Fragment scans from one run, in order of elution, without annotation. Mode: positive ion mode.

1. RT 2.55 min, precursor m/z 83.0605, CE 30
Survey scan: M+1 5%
56.050 2
83.061 100

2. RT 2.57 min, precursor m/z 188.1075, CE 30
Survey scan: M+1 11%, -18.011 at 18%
188.107 100
188.147 1

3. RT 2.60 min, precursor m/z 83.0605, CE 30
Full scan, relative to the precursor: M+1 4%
56.050 2
83.061 100

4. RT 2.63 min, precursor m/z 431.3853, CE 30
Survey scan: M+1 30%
81.070 100
95.086 75
124.092 39
169.171 42
173.132 40
198.775 49
198.791 59
203.941 42
421.674 47

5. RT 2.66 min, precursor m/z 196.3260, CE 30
81.070 85
84.045 100
95.086 84

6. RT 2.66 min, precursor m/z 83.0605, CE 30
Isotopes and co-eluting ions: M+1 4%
56.050 2
83.061 100

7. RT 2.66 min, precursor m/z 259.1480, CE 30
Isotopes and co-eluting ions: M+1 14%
56.176 70
65.894 67
94.029 100
102.243 74
124.540 72
214.107 96

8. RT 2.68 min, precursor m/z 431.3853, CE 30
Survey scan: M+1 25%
81.070 89
95.086 86
131.086 100
175.147 72
336.012 84
360.153 70

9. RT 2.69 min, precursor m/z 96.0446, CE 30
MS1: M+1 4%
79.042 28
96.045 100

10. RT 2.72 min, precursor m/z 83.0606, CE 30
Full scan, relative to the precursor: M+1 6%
56.050 2
83.061 100

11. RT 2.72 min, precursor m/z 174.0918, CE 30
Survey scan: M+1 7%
174.092 100
174.126 4

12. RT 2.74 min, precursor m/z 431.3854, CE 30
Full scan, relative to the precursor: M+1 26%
53.940 63
81.070 90
90.992 61
95.086 100
121.101 79
163.149 68
173.132 80

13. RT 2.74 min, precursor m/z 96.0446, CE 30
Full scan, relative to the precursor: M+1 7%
79.042 26
96.045 100

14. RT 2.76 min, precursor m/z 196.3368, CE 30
81.070 83
84.044 92
95.086 100

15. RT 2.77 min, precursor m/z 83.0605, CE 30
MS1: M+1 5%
56.050 2
83.061 100

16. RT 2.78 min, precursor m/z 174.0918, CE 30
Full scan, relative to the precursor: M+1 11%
174.055 1
174.092 100
174.128 2

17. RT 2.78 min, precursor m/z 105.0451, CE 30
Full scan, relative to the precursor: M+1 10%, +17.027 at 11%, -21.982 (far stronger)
51.807 94
52.127 87
65.006 100

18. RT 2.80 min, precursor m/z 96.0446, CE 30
79.042 25
96.045 100

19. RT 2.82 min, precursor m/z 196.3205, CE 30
81.070 87
84.045 95
95.086 100

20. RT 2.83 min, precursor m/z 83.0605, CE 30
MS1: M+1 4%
56.050 2
83.061 100

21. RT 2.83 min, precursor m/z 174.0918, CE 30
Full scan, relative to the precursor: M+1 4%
174.092 100
174.127 7
174.185 6

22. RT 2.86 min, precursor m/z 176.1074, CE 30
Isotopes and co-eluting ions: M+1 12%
134.060 1
176.107 100

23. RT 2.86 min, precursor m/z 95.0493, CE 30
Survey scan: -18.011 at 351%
67.055 18
95.049 100

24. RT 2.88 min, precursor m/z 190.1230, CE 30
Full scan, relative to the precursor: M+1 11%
71.887 1
143.183 1
190.123 100

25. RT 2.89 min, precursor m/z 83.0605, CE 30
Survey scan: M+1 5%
56.050 2
83.061 100

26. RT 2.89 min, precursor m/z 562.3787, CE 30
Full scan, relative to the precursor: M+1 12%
279.034 14
370.137 14
394.022 14
482.423 100

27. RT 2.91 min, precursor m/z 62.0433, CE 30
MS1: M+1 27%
62.037 61
62.043 100

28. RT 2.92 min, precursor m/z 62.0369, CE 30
62.037 61
62.043 100

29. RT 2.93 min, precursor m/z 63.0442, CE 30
52.649 2
52.678 1
57.160 1
63.044 100

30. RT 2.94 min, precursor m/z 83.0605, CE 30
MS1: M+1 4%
56.050 2
83.061 100

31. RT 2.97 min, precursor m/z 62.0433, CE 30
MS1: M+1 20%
62.037 72
62.043 100

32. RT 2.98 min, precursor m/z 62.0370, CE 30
62.037 75
62.043 100

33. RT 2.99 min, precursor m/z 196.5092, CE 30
81.070 85
84.045 100
95.086 95

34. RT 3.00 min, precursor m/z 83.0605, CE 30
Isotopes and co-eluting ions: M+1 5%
56.050 2
83.061 100

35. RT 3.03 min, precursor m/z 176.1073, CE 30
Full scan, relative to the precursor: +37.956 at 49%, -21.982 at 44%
173.220 1
176.107 100

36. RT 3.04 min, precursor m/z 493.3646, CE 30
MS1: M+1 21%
395.315 50
412.287 46
430.298 39
493.362 100

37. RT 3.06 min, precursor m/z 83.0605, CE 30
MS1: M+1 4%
56.050 2
83.061 100

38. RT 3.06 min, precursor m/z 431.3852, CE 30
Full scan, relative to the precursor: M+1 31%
76.039 33
81.116 26
95.086 64
107.085 29
145.100 36
160.011 26
199.972 48
228.196 41
338.257 54
395.294 31
413.290 100

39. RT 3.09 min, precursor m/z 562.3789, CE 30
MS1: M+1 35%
199.172 13
304.173 9
324.962 8
482.422 100

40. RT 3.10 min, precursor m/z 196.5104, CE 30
81.070 74
84.045 100
95.086 96

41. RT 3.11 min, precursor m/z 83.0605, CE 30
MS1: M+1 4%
56.050 2
83.061 100

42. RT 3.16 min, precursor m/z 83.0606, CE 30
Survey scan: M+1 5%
56.050 2
83.061 100

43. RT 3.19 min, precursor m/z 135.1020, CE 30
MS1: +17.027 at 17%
64.287 78
73.065 92
135.100 100

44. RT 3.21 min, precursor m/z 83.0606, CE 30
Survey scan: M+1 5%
56.050 2
83.061 100

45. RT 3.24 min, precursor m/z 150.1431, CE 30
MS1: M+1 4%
60.081 9
91.069 100
150.143 28

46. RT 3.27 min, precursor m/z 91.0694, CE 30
51.073 2
53.165 2
53.194 2
55.628 2
91.069 100

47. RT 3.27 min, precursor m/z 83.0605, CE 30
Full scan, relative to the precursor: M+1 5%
56.050 2
83.061 100

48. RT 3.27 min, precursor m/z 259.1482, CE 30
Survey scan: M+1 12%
84.512 10
171.627 11
199.450 42
214.108 100
214.577 11

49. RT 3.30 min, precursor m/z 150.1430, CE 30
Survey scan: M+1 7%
60.081 9
91.069 100
150.143 27

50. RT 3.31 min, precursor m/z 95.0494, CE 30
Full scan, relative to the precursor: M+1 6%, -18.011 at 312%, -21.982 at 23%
67.055 20
95.049 100

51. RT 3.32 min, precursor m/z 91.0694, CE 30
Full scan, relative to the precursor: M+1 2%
91.069 100

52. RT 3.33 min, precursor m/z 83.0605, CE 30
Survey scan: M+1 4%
56.050 2
83.061 100

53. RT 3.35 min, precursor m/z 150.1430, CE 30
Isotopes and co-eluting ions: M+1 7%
60.081 9
91.069 100
150.143 27

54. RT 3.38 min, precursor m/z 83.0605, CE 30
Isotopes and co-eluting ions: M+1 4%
56.050 2
83.061 100

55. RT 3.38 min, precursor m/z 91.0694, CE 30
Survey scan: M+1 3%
50.447 1
72.020 1
81.130 1
83.990 1
91.069 100

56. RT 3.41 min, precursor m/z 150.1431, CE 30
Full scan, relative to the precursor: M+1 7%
60.081 8
91.069 100
150.143 27

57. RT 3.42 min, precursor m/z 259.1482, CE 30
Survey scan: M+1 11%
100.076 97
191.138 88
259.147 100

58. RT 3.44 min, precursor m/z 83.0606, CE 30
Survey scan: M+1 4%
56.050 2
83.061 100

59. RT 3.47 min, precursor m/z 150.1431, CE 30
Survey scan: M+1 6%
60.081 9
91.069 100
150.143 28

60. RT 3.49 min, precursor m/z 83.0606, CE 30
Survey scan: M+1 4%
56.050 2
83.061 100

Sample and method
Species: Homo sapiens
Instrument: Thermo Q Exactive Plus Orbitrap
Sample: method: HILIC, positive mode; time: time point 12; material: jejunum lumen supernatant; factor: Time point 12
Data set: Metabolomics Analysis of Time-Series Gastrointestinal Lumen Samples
